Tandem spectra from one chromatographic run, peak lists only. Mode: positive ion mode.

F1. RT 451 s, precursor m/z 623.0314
     Mass     Abund
 289.9412         7
 291.9390         7
 331.9525        16
 393.9709        24
 413.9775        12
 415.9718        11
 455.9873        17
 475.9926        16
 477.9887        32
 540.0049        90
 541.0098        14
 558.0167        33
 559.0178         7
 623.0309       100

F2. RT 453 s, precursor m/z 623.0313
     Mass     Abund
 229.1549         7
 289.9418         7
 331.9538         7
 351.9594         8
 393.9677        23
 413.9752        12
 415.9693        12
 455.9871        24
 475.9915        16
 477.9874        33
 540.0049       100
 541.0092        13
 558.0159        28
 623.0333        91

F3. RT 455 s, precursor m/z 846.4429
     Mass     Abund
 107.0852         3
 119.0846       100
 120.0885        10
 129.0543         5
 135.0794        51
 136.0833         4
 147.0640         8
 229.1545         3
 281.1381        33
 282.1418         7
 415.2099        74
 416.2145        18
 417.2162         4
 437.1931        67

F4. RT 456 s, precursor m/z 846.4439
     Mass     Abund
 119.0849        99
 120.0875        16
 129.0528         5
 135.0794        45
 147.0646         7
 211.1450         5
 229.1558        11
 230.1123         5
 244.1306         7
 245.1102        11
 281.1371        27
 415.2105        68
 416.2122        20
 437.1913       100

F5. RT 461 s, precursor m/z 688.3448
     Mass     Abund
 116.0711        14
 183.1478        76
 184.1523         8
 191.1250         8
 211.1436        63
 212.1495         8
 229.1545        26
 268.0711        41
 326.2066        23
 335.1492       100
 336.1536        21
 363.1440        67
 364.1488        10
 460.2030        13

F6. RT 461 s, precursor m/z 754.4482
     Mass     Abund
 147.0769         6
 169.1316         7
 174.1265         9
 188.1413        10
 244.1282       100
 245.1299        13
 287.2126        33
 288.2146         5
 315.2056        50
 316.2098        16
 412.2596        16
 437.1870         8
 440.2472        13
 511.3239        16

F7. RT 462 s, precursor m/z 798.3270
     Mass     Abund
 211.1448         4
 229.1541         9
 245.1187         5
 362.1298         4
 441.1749         4
 459.1869        28
 460.1825         8
 528.2102         8
 556.1972         5
 574.2117        13
 575.2112         6
 711.2949         5
 780.3217         4
 798.3298       100

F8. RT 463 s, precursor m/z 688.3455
     Mass     Abund
 116.0702        12
 133.0830        10
 183.1478        79
 184.1528        13
 211.1425        93
 229.1548        37
 244.1283         9
 268.0689        42
 326.2049        22
 335.1482       100
 336.1524        18
 363.1445        61
 364.1462         9
 460.2040        14

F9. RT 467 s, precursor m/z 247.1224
     Mass     Abund
 117.0516         3
 120.0814         4
 124.0882         5
 128.0472         5
 130.0635        45
 131.0658        10
 160.1098         3
 202.1211         3
 217.0878        31
 218.0953        75
 219.0939        11
 243.0884        11
 244.0987         8
 245.1060       100

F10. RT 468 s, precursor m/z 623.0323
     Mass     Abund
 291.9366         6
 331.9510        14
 351.9594         9
 353.9561         6
 393.9707        20
 413.9754        14
 415.9685        11
 455.9883        18
 475.9944        19
 477.9875        49
 540.0057        93
 541.0110        13
 558.0217        28
 623.0310       100

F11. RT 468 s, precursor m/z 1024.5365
     Mass     Abund
 245.1126        62
 295.1631        57
 296.1689        22
 314.1814        24
 373.1691        22
 392.2160        85
 455.2642        19
 511.2940        25
 539.2863       100
 540.2917        24
 583.3251        45
 652.3726        66
 653.3754        22
 780.4294        21

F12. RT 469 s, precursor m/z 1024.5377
     Mass     Abund
 245.1122        66
 295.1654        97
 296.1687        19
 314.1837        28
 355.1602        29
 373.1714        34
 392.2163       100
 393.2168        24
 511.2917        65
 539.2868       100
 540.2885        35
 583.3254        59
 652.3698        87
 653.3742        30

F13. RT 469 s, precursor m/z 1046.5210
     Mass     Abund
 229.1530        14
 244.1285         6
 245.1127        10
 246.1203         4
 274.0920         4
 326.2121         4
 344.1795         4
 356.1692         3
 495.2027         4
 530.2421         4
 583.3326         7
 584.3221         4
1042.4602         4
1046.5149       100

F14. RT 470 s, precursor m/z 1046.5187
     Mass     Abund
 226.1205         4
 227.1034         4
 229.1420         3
 230.1100         6
 245.1109         9
 247.1199         3
 274.0929         5
 314.1805         3
 344.1839         3
 520.2992         3
 539.2892         3
 583.3234         4
 584.3141         3
1046.5217       100

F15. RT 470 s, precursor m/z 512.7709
     Mass     Abund
 170.1136        12
 217.1332        24
 227.1049        11
 244.1245         9
 245.1153       100
 246.1238        15
 255.1364         9
 283.1297        30
 295.1623        33
 314.1811        11
 342.1789        17
 358.2130        10
 455.2624        16
 486.2662         9

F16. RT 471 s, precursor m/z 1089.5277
     Mass     Abund
 229.1535        16
 233.1269        25
 245.1163        11
 261.1198        72
 262.1194        16
 376.1855       100
 377.1899        16
 454.1899        63
 455.1909        14
 489.2691        19
 601.2623        74
 602.2595        23
 714.3468        38
 715.3591        14

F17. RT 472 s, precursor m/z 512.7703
     Mass     Abund
 120.0811        10
 170.1189        14
 217.1323        31
 227.1022        12
 245.1148       100
 246.1118        19
 247.1235        10
 283.1277        21
 295.1631        24
 342.1808        13
 358.2073        10
 392.2132        11
 427.2706        13
 455.2627        21

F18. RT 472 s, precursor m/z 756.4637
     Mass     Abund
 147.0768         5
 169.1315         7
 176.1426        26
 197.1282         9
 227.0998         5
 229.1548         3
 244.1276       100
 245.1293        12
 289.2272         3
 317.2211        20
 318.2249         5
 414.2702         7
 440.2497        11
 441.2538         4

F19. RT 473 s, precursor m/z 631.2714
     Mass     Abund
 147.0764         5
 183.0878         9
 183.1501         6
 184.0747        18
 188.0691         7
 213.0879         4
 223.0685         5
 229.0954       100
 230.1029        14
 241.0804        13
 258.1075        23
 276.1169        10
 283.1436         7
 485.2020         5

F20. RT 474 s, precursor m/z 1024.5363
     Mass     Abund
 245.1126        52
 295.1635        84
 314.1836        23
 355.1621        22
 373.1715        25
 392.2167        76
 511.2927        36
 539.2859       100
 540.2908        32
 583.3228        50
 584.3313        18
 652.3702        60
 653.3730        31
 780.4300        18

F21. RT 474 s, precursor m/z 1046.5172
     Mass     Abund
 217.1298         1
 229.1542         1
 245.1116         2
 295.1648         2
 344.1807         1
 373.1694         2
 530.2488         2
 539.2798         3
 540.2870         3
 584.3174         2
 653.2680         1
 781.4338         1
 827.4232         1
1046.5192       100

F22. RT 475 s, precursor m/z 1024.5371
     Mass     Abund
 245.1131        50
 295.1645        84
 355.1610        21
 373.1700        28
 392.2187        73
 393.2212        19
 511.2919        39
 539.2852       100
 540.2900        30
 583.3224        48
 584.3271        18
 652.3685        59
 653.3734        27
 780.4285        16

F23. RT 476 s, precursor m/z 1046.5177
     Mass     Abund
 197.1339         2
 204.0851         2
 211.1385         2
 229.1581         3
 244.1282         3
 245.1141         7
 344.1769         4
 373.1760         2
 392.2242         2
 539.2784         2
 540.2981         2
 652.3724         2
 849.3973         2
1046.5212       100

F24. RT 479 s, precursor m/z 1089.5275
     Mass     Abund
 229.1516        13
 233.1250        38
 245.1152        13
 261.1222        54
 279.1330        18
 344.1771        15
 376.1850       100
 377.1889        41
 454.1927        49
 489.2666        27
 601.2610        69
 602.2701        18
 714.3409        50
 715.3461        15

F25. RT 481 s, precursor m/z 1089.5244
     Mass     Abund
 211.1473        14
 233.1266        33
 261.1215        72
 279.1336        22
 376.1848       100
 377.1881        12
 454.1903        63
 455.2006        15
 489.2772        14
 573.2646        15
 601.2612        56
 602.2642        38
 714.3412        45
 715.3494        11

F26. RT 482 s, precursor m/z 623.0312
     Mass     Abund
 289.9443         7
 290.9288         8
 331.9529        13
 393.9702        30
 413.9771        14
 415.9736        13
 455.9888        21
 475.9916        23
 477.9885        48
 478.9888         8
 540.0046       100
 541.0068        11
 558.0159        31
 623.0300        97

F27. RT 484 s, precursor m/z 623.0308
     Mass     Abund
 289.9402         9
 331.9486        12
 351.9608        11
 393.9719        13
 413.9774        13
 415.9743        13
 455.9857        18
 457.9830         8
 475.9906        24
 477.9868        37
 540.0057        85
 541.0063        10
 558.0146        29
 623.0312       100

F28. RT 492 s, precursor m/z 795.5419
     Mass     Abund
 125.0358         4
 183.1494         4
 203.1050         6
 211.1415         4
 229.1530        14
 230.1112         6
 244.1299         9
 245.1093         5
 264.1447         4
 266.1402         4
 358.1405         4
 437.1894         4
 480.1934         4
 795.5462       100

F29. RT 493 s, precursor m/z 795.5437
     Mass     Abund
 120.0794         4
 183.1478         8
 215.1475         7
 229.1550        12
 230.1179         6
 244.1282        15
 245.1053         5
 247.0913         5
 257.1014         5
 312.1884         4
 375.1861         4
 552.2525         4
 793.4270         4
 795.5443       100

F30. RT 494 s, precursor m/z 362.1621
     Mass     Abund
 130.0632       100
 131.0639         7
 185.0863         7
 189.0867         6
 217.0992         7
 232.1010        17
 233.1068        85
 234.0190         9
 234.1044        15
 243.0906        19
 244.1030        11
 245.1065        13
 246.0984         7
 360.1482        36

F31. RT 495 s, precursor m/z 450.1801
     Mass     Abund
 130.0637        58
 131.0663        10
 232.0972         7
 233.1021         5
 245.1063        57
 246.1117        17
 257.1065        24
 258.1097         7
 259.1208         6
 275.1170        31
 276.1190         5
 303.1119        11
 321.1224       100
 322.1257        22

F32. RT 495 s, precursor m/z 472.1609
     Mass     Abund
 121.0889         5
 122.0634         5
 130.0657        29
 139.0460         6
 268.1284         6
 280.1290         7
 294.0836         6
 297.0987        13
 299.2547         5
 323.1602         6
 325.0842         7
 343.1032       100
 344.1103         7
 472.1587        21

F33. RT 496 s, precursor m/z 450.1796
     Mass     Abund
 130.0643        72
 131.0665         9
 158.0591         6
 232.0978        10
 245.1065        58
 246.1121        17
 257.1076        17
 258.1103         7
 275.1166        28
 276.1177         6
 285.0986         5
 303.1100        14
 321.1220       100
 322.1253        22

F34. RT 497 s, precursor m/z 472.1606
     Mass     Abund
 130.0619        13
 148.0572         9
 170.0583        13
 197.1281        11
 205.0753         8
 217.1152         9
 241.1157        10
 245.0907         9
 299.2587        15
 308.1327         8
 312.1305         8
 343.1027       100
 344.1078        12
 472.1590        28

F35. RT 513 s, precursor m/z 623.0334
     Mass     Abund
 245.9345         6
 331.9539        10
 351.9556        11
 393.9702        20
 413.9764        14
 415.9705        11
 455.9893        14
 457.9794         6
 475.9910        20
 477.9915        34
 540.0043       100
 541.0081        11
 558.0158        30
 623.0330        80

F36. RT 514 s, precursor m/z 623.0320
     Mass     Abund
 309.9527         9
 331.9523        12
 351.9578        15
 393.9693        31
 413.9771        18
 415.9709        19
 455.9865        29
 457.9814        11
 475.9920        30
 477.9893        44
 540.0032       100
 541.0104        12
 558.0159        40
 623.0308        98

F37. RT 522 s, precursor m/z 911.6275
     Mass     Abund
 103.1208         4
 197.1285         4
 228.1201         4
 229.1531         8
 233.1586         5
 244.1251        10
 245.1120         7
 322.1036         6
 357.2106         4
 426.2005         4
 486.2016         5
 540.1676         4
 908.4262         4
 911.6296       100

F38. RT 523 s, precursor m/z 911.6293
     Mass     Abund
 120.0818        10
 122.9387         5
 171.0760         6
 229.1479         8
 230.1134         6
 244.1313        10
 265.1208         7
 309.1249         5
 322.1025         8
 342.1621         6
 357.0732         6
 664.2462         5
 798.3502         5
 911.6286       100

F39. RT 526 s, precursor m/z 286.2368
     Mass     Abund
 110.0708        13
 132.1010        19
 137.0115         4
 139.0275         3
 153.0049         4
 155.0211        21
 171.0134       100
 172.0147        10
 173.0107         8
 189.0256         3
 197.0506         4
 221.1012         6
 223.1501         4
 237.1006         6

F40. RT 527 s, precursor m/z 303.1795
     Mass     Abund
 120.0758         4
 121.0118         5
 137.0081         7
 153.0044         5
 155.0179        24
 157.0214         8
 171.0132       100
 172.0130        21
 172.9904         4
 173.0129        12
 203.0897         5
 221.0988         8
 237.0968        21
 303.1756         5

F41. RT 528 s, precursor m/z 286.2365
     Mass     Abund
 110.0697        11
 116.0632         4
 132.0990         5
 137.0059         7
 138.0678         4
 153.0015         5
 155.0184        34
 156.9961         7
 171.0129       100
 172.0126        13
 173.0085         9
 178.1346         5
 189.0242         5
 238.1011         5

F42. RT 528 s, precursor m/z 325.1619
     Mass     Abund
 121.0134        12
 123.0941         7
 137.0072         7
 139.0250         6
 153.0014        18
 155.0205        16
 169.0766         6
 171.0140       100
 172.0123        12
 179.0858         9
 185.0666        13
 221.0923         6
 237.0959        28
 303.1858        10

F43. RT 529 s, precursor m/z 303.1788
     Mass     Abund
 103.0547         6
 121.0131        15
 135.1089         7
 137.0102         7
 150.0580         8
 153.0037        15
 155.0204        20
 156.9900         7
 171.0118       100
 172.0179        10
 180.1837         6
 186.0248         6
 221.1005         6
 237.0979        23

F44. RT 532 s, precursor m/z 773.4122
     Mass     Abund
 183.1510         9
 211.1414        13
 229.1546       100
 230.1582        21
 244.1252         8
 251.1367         8
 286.1870        12
 352.1864        19
 360.1917        12
 370.1975        31
 396.2136        16
 400.1866        12
 414.2185        11
 527.2554        17

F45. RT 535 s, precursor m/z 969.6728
     Mass     Abund
 117.0906         9
 197.1282         5
 244.1303        14
 245.1370         5
 336.1557         6
 352.1504         5
 423.2039         6
 444.2028         5
 587.5597         5
 588.5552         9
 620.3357         6
 967.3998         6
 967.4557         5
 969.6797       100

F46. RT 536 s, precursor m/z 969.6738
     Mass     Abund
 229.1498         5
 244.1227         6
 302.1787         5
 320.2588         4
 355.9093         4
 438.2244         4
 452.0788         4
 568.2695         4
 587.5578         5
 921.3595         4
 923.4801         5
 924.4656         4
 937.8923         4
 969.6745       100

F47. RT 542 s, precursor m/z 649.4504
     Mass     Abund
 132.1010         2
 136.0773         2
 147.0737         2
 169.1344         3
 225.1571         2
 227.1073         3
 229.1524         2
 244.1352         4
 283.2199         2
 328.1685         2
 342.1541         2
 395.2687         4
 418.1572         2
 649.4504       100

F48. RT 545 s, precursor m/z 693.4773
     Mass     Abund
 138.0519         7
 147.0743         4
 168.0643         4
 204.0882        13
 244.1278         5
 245.1051         6
 310.3084         4
 381.1402         4
 437.1936         4
 511.2097         4
 525.2147         4
 691.2799         5
 691.3279         8
 693.4750       100

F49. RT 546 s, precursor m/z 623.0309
     Mass     Abund
 289.9441         9
 331.9533        13
 351.9617         9
 393.9696        25
 413.9780        18
 415.9703        18
 455.9822        21
 457.9786        10
 475.9913        24
 477.9871        41
 540.0022        90
 541.0084        12
 558.0142        36
 623.0338       100

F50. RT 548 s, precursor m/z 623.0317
     Mass     Abund
 289.9420        11
 291.9368         6
 331.9525        16
 351.9568         7
 393.9695        26
 413.9765        14
 415.9721        19
 455.9882        19
 475.9915        18
 477.9897        45
 540.0054        85
 541.0054        12
 558.0139        28
 623.0302       100

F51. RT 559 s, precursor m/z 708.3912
     Mass     Abund
 147.0754        12
 169.1327         4
 197.1283         6
 211.1445         6
 213.1556         5
 241.1513         6
 244.1294       100
 245.1292         5
 269.1555         5
 353.1193         4
 366.2035        11
 381.2986         4
 437.1937         6
 706.3420         4

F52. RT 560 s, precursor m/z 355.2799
     Mass     Abund
 111.1202         4
 119.0537        11
 130.0504         5
 133.0693        12
 140.1133         5
 152.0793         4
 213.1627         5
 221.1141         4
 224.0747         4
 244.1305         7
 252.1365         4
 310.1212         4
 315.2456         4
 355.2832       100

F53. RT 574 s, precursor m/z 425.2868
     Mass     Abund
 116.0703         4
 120.0783         5
 149.0233         4
 170.1588         4
 195.0150         4
 195.1163         6
 223.1022         4
 257.2302         4
 279.1254         4
 291.0528         4
 308.1470         5
 377.1846         4
 378.1631         6
 425.2873       100

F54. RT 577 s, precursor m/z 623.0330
     Mass     Abund
 331.9526        16
 333.9475         6
 351.9578        10
 393.9701        18
 413.9769        14
 415.9716        16
 455.9836        16
 457.9831         8
 475.9955        22
 477.9901        40
 540.0054       100
 541.0078        12
 558.0150        27
 623.0311        91

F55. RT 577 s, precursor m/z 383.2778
     Mass     Abund
  95.0835         9
 126.0901        13
 180.1044        10
 206.1184        10
 209.0961         8
 225.1536         9
 233.1281         8
 234.1092        18
 263.1019        38
 279.1664         7
 291.1683        27
 336.2260        57
 381.2866        43
 383.2751       100

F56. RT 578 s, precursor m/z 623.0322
     Mass     Abund
 289.9388         6
 331.9528        12
 351.9619         6
 393.9724        17
 413.9763        11
 415.9754         8
 455.9857        18
 457.9824         6
 475.9927        24
 477.9900        37
 540.0058       100
 541.0125        10
 558.0156        33
 623.0324        93

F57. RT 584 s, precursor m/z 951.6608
     Mass     Abund
 116.0806         4
 127.0476         3
 157.1278         3
 203.1043         4
 271.1184         3
 420.1922         4
 501.1310         5
 507.2717         3
 636.4124         3
 676.2496         3
 739.2198         3
 929.3960         3
 947.4114         3
 951.6617       100

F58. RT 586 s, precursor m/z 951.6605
     Mass     Abund
 270.1513         3
 437.1379         2
 479.2539         2
 514.1921         3
 525.1187         2
 559.5231         3
 646.2929         2
 662.2506         3
 675.2875         2
 696.3674         2
 728.2059         2
 844.3428         2
 951.6595       100

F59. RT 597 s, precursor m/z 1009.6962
     Mass     Abund
 157.1214         3
 212.1319         3
 285.2009         3
 293.0688         3
 381.2812         3
 467.1965         3
 743.3767         3
 800.3025         3
 995.0892         3
1005.2409         4
1009.7018       100

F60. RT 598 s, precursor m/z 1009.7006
     Mass     Abund
 157.1207         6
 245.0838         3
 666.2178         2
 667.1440         2
 767.4993         2
1006.2347         2
1009.7017       100

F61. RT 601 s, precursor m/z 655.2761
     Mass     Abund
 139.0395         4
 155.0816         4
 162.0545         4
 170.1366         5
 174.0154         6
 213.1563         6
 244.1281        13
 316.1355         8
 392.1223         4
 537.2228         5
 553.3362         6
 596.2709         5
 610.3174         5
 655.2730       100

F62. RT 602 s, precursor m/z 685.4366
     Mass     Abund
 209.1631         6
 215.1374        23
 216.1417         8
 237.1674         8
 294.1733         5
 308.1548         6
 310.1772         9
 312.0875         6
 409.2388        32
 410.2483        19
 441.2248         6
 469.2219         8
 508.3214         6
 685.4368       100

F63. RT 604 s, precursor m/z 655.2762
     Mass     Abund
 143.0736         4
 148.0015         4
 213.1562         5
 215.1328         5
 244.1302        17
 245.1267         6
 246.1030         4
 272.2296         4
 273.1745         4
 424.1871         4
 597.2094         4
 652.2503         6
 653.3018         7
 655.2769       100

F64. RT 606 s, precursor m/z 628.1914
     Mass     Abund
 167.0552        14
 223.0634        56
 224.0638        17
 225.0427        58
 226.0415        12
 285.0070        45
 299.0594        62
 300.0645        13
 303.0195        24
 355.0659       100
 356.0706        29
 357.0653        22
 359.0270        34
 373.0773        14

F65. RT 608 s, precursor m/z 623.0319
     Mass     Abund
 331.9601        12
 351.9586        10
 393.9682        27
 395.9617         8
 413.9711         9
 415.9697        19
 455.9873        22
 457.9839        11
 475.9944        24
 477.9911        41
 540.0066        96
 541.0060        11
 558.0145        27
 623.0322       100

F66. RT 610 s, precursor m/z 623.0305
     Mass     Abund
 287.9456         6
 289.9410        10
 290.9286         7
 351.9590        13
 393.9687        21
 413.9755        15
 415.9725        19
 455.9845        28
 475.9911        19
 477.9875        40
 540.0060       100
 541.0098         9
 558.0187        28
 623.0330        98

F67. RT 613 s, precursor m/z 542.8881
     Mass     Abund
  99.0778        20
 157.1205       100
 173.0926        21
 215.1649        33
 256.2584        69
 257.2623        23
 283.2604        50
 284.2919        21
 311.2925        50
 312.2877        18
 371.2446        21
 540.2843        31
 540.5400        68
 541.1969        32

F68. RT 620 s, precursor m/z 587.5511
     Mass     Abund
 121.0959         3
 130.0656         3
 164.9901         3
 187.0400         3
 303.0582         3
 379.2186         3
 413.1709         3
 432.2448         3
 451.2556         4
 499.2126         4
 558.0197         3
 585.4595         3
 587.5464       100

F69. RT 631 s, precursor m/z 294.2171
     Mass     Abund
 125.0710        19
 137.0697        14
 158.0590         8
 162.0924         6
 164.9923        10
 193.1265         7
 194.1504         8
 221.1603        28
 232.0978         7
 247.1409        14
 249.1607       100
 250.1599        20
 292.2041        11
 294.2175        45

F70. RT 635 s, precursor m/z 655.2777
     Mass     Abund
 213.1594         8
 244.1265        17
 263.1382         6
 271.0994         6
 282.2819         8
 283.2792         6
 299.1516         6
 342.1716         6
 432.2090         4
 468.1627         5
 542.1211         5
 597.2758         7
 652.2607         6
 655.2772       100

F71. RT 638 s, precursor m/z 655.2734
     Mass     Abund
 214.0795         6
 244.1327        12
 245.1202         6
 251.1260        10
 281.2953         7
 282.2799        17
 300.3069         6
 301.1564         7
 310.0430         6
 310.2138         6
 596.2701        10
 601.2918         6
 653.2718         9
 655.2767       100

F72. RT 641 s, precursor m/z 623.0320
     Mass     Abund
 269.9336         7
 329.9550         7
 331.9475        13
 351.9576         8
 393.9691        21
 413.9767        10
 415.9735        12
 455.9881        26
 475.9906        20
 477.9828        29
 540.0037       100
 541.0007        13
 558.0164        39
 623.0320        99

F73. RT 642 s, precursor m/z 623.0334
     Mass     Abund
 331.9524        22
 351.9552        12
 353.9541         8
 393.9686        29
 395.9683         9
 413.9752        17
 415.9755        25
 455.9835        12
 475.9839        28
 477.9879        42
 540.0050       100
 541.0113        23
 558.0158        43
 623.0309        90

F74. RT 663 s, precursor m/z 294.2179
     Mass     Abund
 125.0718        10
 134.0991         9
 137.0695        11
 150.1304        12
 162.0879         9
 193.1236         7
 221.1088         7
 221.1599        27
 237.1189         9
 247.1424        30
 248.1443         8
 249.1597       100
 250.1615        22
 294.2155        25

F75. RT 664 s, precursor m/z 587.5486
     Mass     Abund
  98.0958         5
 109.0737         4
 129.1065         4
 132.9821         5
 171.0140         4
 229.0776         4
 242.0615         4
 242.9664         4
 279.1553         4
 362.0618         4
 415.2060         4
 461.2618         7
 585.5284         5
 587.5472       100

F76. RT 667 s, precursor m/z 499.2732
     Mass     Abund
 164.9925         6
 203.1469         5
 210.0546         5
 227.0765         6
 231.0767         5
 239.0729         5
 282.0909        10
 409.2405         5
 439.2137         5
 440.1672         6
 441.2152         7
 497.2017         9
 497.2579        10
 499.2743       100

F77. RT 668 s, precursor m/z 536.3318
     Mass     Abund
 253.0389        20
 271.0551         5
 281.2986        11
 282.2778       100
 283.2820        12
 284.2877         4
 299.3048        10
 309.1049        24
 327.1061         5
 365.1651        41
 392.2186         4
 421.2320         4
 489.2813         5
 499.2768        22

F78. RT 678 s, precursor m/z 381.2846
     Mass     Abund
 126.0900        19
 166.0883        16
 180.1002        10
 232.0622         9
 234.1098        61
 236.1246        11
 279.1682        16
 291.1666        74
 292.1735        18
 336.2245        73
 337.2274        21
 379.2343        12
 379.2743        13
 381.2838       100

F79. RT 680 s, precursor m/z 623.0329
     Mass     Abund
 123.9675        11
 353.9612        11
 393.9664        19
 413.9706        16
 415.9745        10
 457.9840        12
 475.9920        26
 477.9875        32
 496.0001        11
 540.0079       100
 558.0140        40
 620.4277        11
 621.4373        14
 623.0288        96

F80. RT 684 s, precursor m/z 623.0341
     Mass     Abund
 207.9916        11
 371.9666        11
 373.9661        11
 393.9731        23
 413.9763        16
 447.1017        10
 455.9967        20
 457.9912        13
 475.9970        11
 477.9914        36
 540.0074        76
 558.0160        36
 621.2563        11
 623.0315       100

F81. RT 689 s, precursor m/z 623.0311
     Mass     Abund
 158.9632        11
 210.0465        12
 247.9351        12
 251.0261        11
 289.9462        14
 351.9728        15
 393.9677        18
 415.9723        24
 455.9928        11
 475.9954        24
 477.9935        11
 540.0075       100
 558.0148        32
 623.0388        72

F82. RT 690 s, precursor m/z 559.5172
     Mass     Abund
 135.0041         3
 162.0506         4
 164.9941         3
 176.0697         5
 203.0544         3
 203.0842         3
 231.0577         2
 264.1252         2
 264.1539         3
 287.0276         2
 297.1290         2
 302.0938         3
 385.1360         2
 559.5181       100

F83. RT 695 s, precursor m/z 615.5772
     Mass     Abund
 114.0694         5
 198.1384         6
 211.0375         8
 224.0681         5
 231.1540         5
 254.9920         5
 297.0254         5
 324.1538         5
 341.0603         6
 345.0569         7
 469.1796         6
 472.1883         5
 559.5281         7
 615.5814       100

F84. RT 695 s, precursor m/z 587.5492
     Mass     Abund
 154.9745         5
 174.0171         5
 184.9793         5
 230.0490         9
 385.1398         5
 428.1894         5
 519.2290         6
 571.2417         6
 587.5433       100

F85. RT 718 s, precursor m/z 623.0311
     Mass     Abund
 229.1501        30
 245.9348        19
 251.0311        18
 328.0638        21
 331.9562        42
 366.1969        17
 393.9851        24
 415.9715        22
 437.1879        19
 475.9915        62
 478.0022        51
 540.0126        62
 558.0198        29
 623.0341       100

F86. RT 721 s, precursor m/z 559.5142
     Mass     Abund
 130.0448         6
 132.9854         5
 175.0334         6
 241.1583         6
 264.1476        10
 268.0614         6
 293.0613         5
 311.1259         6
 312.0381         5
 326.1128         6
 353.0705         6
 403.1308         6
 445.0879         6
 559.5129       100

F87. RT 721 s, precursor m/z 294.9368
     Mass     Abund
 125.0687        16
 133.9721         6
 158.9645        13
 164.9936        19
 182.1336         9
 191.0762         8
 193.1282         6
 221.1677        34
 222.1614         8
 237.1125         8
 248.1404         7
 249.1575       100
 250.1617        11
 293.1693         9

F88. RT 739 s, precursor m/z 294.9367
     Mass     Abund
 125.0739        11
 131.0049         9
 158.9650        10
 164.9917        10
 193.1281        14
 221.1643        29
 237.1203         6
 248.1424        12
 249.1582       100
 250.1023         7
 250.1560        18
 251.0216        11
 293.0373         7
 293.1975        11

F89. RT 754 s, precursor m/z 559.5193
     Mass     Abund
 135.0024         7
 172.0357         8
 185.1054         6
 236.0271         6
 250.1093         6
 263.1367         7
 276.1271         6
 278.0213         6
 297.1324         5
 309.1428         5
 340.1079         6
 383.1552         8
 557.2810         7
 559.5226       100

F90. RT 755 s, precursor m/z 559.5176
     Mass     Abund
 114.9830         4
 175.0309        10
 176.0624         9
 202.0013         4
 205.0735         6
 209.0518         5
 267.0419         4
 331.0698         6
 346.1342         5
 347.1258         6
 557.2476         7
 559.5193       100

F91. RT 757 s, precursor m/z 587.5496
     Mass     Abund
 170.0804         4
 171.0681         4
 251.0288         5
 261.0859         4
 264.1036         4
 297.0245         5
 298.0932         5
 357.0832         4
 368.1676         4
 407.2372         4
 437.1980         4
 456.1432         6
 476.1006         6
 587.5479       100

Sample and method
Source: Cutibacterium acnes
Acquired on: maXis
Treatment: monoculture
Medium: BHI liquid medium
Setting: anaerobic culture
Strain: KPA171202
Method: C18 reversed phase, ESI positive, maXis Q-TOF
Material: culture supernatant XAD16 extract
Data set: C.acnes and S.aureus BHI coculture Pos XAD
